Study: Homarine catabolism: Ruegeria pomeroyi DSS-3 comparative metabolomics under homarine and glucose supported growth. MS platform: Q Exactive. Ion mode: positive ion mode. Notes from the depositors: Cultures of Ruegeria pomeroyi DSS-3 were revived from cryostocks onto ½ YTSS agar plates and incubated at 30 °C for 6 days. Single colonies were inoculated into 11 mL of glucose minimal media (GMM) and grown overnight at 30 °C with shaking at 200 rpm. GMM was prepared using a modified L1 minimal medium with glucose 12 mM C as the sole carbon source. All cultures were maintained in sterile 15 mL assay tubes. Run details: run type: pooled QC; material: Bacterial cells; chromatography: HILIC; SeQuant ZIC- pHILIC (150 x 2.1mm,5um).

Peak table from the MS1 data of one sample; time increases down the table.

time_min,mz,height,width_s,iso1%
1.36,279.1591,7.8e4,17,-
1.36,332.2220,6.9e4,15,-
1.36,285.1850,6.9e4,19,-
1.36,444.2227,6.3e4,17,-
1.36,542.2808,5.4e4,13,-
1.36,500.3455,4.9e4,15,-
1.36,288.2899,4.6e4,10,-
1.36,307.1537,4.6e4,10,-
1.36,352.2475,4.1e4,10,-
1.37,394.2436,1.3e5,18,-
1.37,680.4800,5.1e4,9,-
1.37,322.2011,4.8e4,17,-
1.37,104.0373,3.3e4,5,-
1.39,438.3065,1.3e5,19,-
1.39,456.3172,9.1e4,19,-
1.39,658.2908,6.9e4,14,-
1.39,315.1959,6.7e4,16,-
1.39,346.2017,5.5e4,22,-
1.39,340.2591,5.3e4,18,-
1.39,305.2113,5.2e4,19,-
1.39,331.1904,4.1e4,19,-
1.39,273.1849,4.1e4,11,-
1.39,145.0973,2.9e4,10,-
1.40,426.1972,9.5e4,7,-
1.40,308.2066,9.2e4,16,-
1.40,415.2114,8.9e4,20,-
1.40,502.3587,4.3e4,8,-
1.40,115.0505,4.1e4,18,-
1.40,100.0510,4.0e4,14,-
1.40,208.1698,4.0e4,12,-
1.40,444.3166,3.3e4,17,-
1.42,304.1472,1.1e5,11,-
1.42,190.0501,8.8e4,27,-
1.42,303.1955,7.8e4,19,-
1.42,425.3108,6.7e4,18,-
1.42,396.2594,6.3e4,19,-
1.42,287.1640,6.2e4,22,-
1.42,602.3008,5.9e4,14,-
1.42,227.3547,5.7e4,11,-
1.42,378.2126,5.6e4,18,-
